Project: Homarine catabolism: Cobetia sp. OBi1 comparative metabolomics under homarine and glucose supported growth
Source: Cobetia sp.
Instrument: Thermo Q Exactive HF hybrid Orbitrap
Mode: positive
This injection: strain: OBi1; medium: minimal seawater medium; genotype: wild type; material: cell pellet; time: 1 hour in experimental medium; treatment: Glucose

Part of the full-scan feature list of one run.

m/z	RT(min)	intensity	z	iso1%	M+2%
135.102	4.17	7.5e3	-	-	-
216.067	4.19	9.6e3	-	-	-
182.190	4.19	9.1e3	-	-	-
452.395	4.19	7.9e3	-	-	-
228.134	4.21	1.9e4	-	-	-
218.212	4.21	1.1e4	-	-	-
151.087	4.21	1.1e4	-	-	-
150.128	4.21	1.1e4	-	-	-
237.946	4.21	8.9e3	-	-	-
202.144	4.21	8.7e3	-	-	-
117.111	4.21	8.3e3	-	-	-
96.056	4.22	5.4e4	-	-	-
107.061	4.22	4.1e4	-	-	-
69.045	4.22	3.5e4	-	-	-
120.056	4.22	3.3e4	-	-	-
106.066	4.22	2.2e4	-	-	-
114.128	4.22	9.2e3	-	-	-
123.081	4.24	1.9e4	-	-	-
423.183	4.24	1.3e4	-	-	-
128.144	4.24	1.0e4	-	-	-
346.223	4.24	9.2e3	-	-	-
164.107	4.24	9.1e3	-	-	-
448.364	4.24	7.9e3	-	-	-
239.944	4.24	7.8e3	-	-	-
106.053	4.26	4.8e4	-	-	-
110.072	4.26	3.7e4	-	-	-
115.087	4.26	2.0e4	-	-	-
117.066	4.26	1.3e4	-	-	-
97.051	4.26	1.1e4	-	-	-
429.016	4.26	9.3e3	-	-	-
122.060	4.26	8.1e3	-	-	-
128.071	4.27	4.1e4	-	-	-
235.012	4.27	1.4e4	-	-	-
136.076	4.27	1.2e4	-	-	-
536.165	4.27	9.9e3	-	-	-
113.060	4.27	9.6e3	-	-	-
123.100	4.27	9.3e3	-	-	-
121.076	4.27	9.1e3	-	-	-
115.076	4.27	8.4e3	-	-	-
171.186	4.27	7.6e3	-	-	-
161.096	4.29	1.4e4	-	-	-
100.051	4.29	1.1e4	-	-	-
147.080	4.29	7.7e3	-	-	-
134.097	4.31	1.8e4	-	-	-
233.112	4.31	1.3e4	-	-	-
245.096	4.31	1.1e4	-	-	-
119.085	4.31	7.9e3	-	-	-
96.064	4.32	1.7e4	-	-	-
681.484	4.32	9.5e3	-	-	-
142.098	4.32	8.5e3	-	-	-
123.081	4.34	1.7e4	-	-	-
123.941	4.34	1.6e4	-	-	-
99.100	4.34	8.7e3	-	-	-
168.069	4.34	8.0e3	-	-	-
220.170	4.35	1.5e4	-	-	-
174.185	4.35	1.1e4	-	-	-
150.091	4.35	1.1e4	-	-	-
350.327	4.35	1.0e4	-	-	-
135.048	4.35	9.6e3	-	-	-
452.394	4.35	9.6e3	-	-	-
90.111	4.35	9.4e3	-	-	-
382.150	4.35	8.6e3	-	-	-
112.112	4.37	1.3e4	-	-	-
210.058	4.37	1.2e4	-	-	-
244.191	4.37	1.0e4	-	-	-
150.027	4.37	8.9e3	-	-	-
367.952	4.37	7.8e3	-	-	-
185.184	4.39	8.1e3	-	-	-
107.967	4.40	6.2e4	-	-	-
234.918	4.40	1.1e4	-	-	-
392.288	4.40	8.5e3	-	-	-
384.157	4.42	2.4e4	-	-	-
564.145	4.42	2.1e4	-	-	-
663.453	4.42	1.2e4	-	-	-
228.232	4.42	1.0e4	-	-	-
316.285	4.42	9.4e3	-	-	-
67.042	4.43	1.3e4	-	-	-
113.060	4.43	1.0e4	-	-	-
95.024	4.45	8.6e4	-	-	-
60.058	4.45	3.8e4	-	-	-
126.128	4.45	1.1e4	-	-	-
148.097	4.45	1.0e4	-	-	-
63.064	4.45	8.7e3	-	-	-
148.993	4.47	2.3e4	-	-	-
133.064	4.47	2.2e4	-	-	-
192.945	4.47	1.4e4	-	-	-
721.506	4.47	1.3e4	-	-	-
158.097	4.47	1.2e4	-	-	-
117.114	4.47	1.1e4	-	-	-
153.102	4.47	8.2e3	-	-	-
120.102	4.48	1.9e4	-	-	-
113.046	4.48	1.5e4	-	-	-
318.191	4.48	1.2e4	-	-	-
226.211	4.48	1.0e4	-	-	-
153.091	4.48	8.3e3	-	-	-
377.146	4.50	2.3e4	-	-	-
319.055	4.50	2.2e4	-	-	-
265.104	4.50	1.9e4	-	-	-
207.124	4.50	1.8e4	-	-	-
187.144	4.50	1.4e4	-	-	-
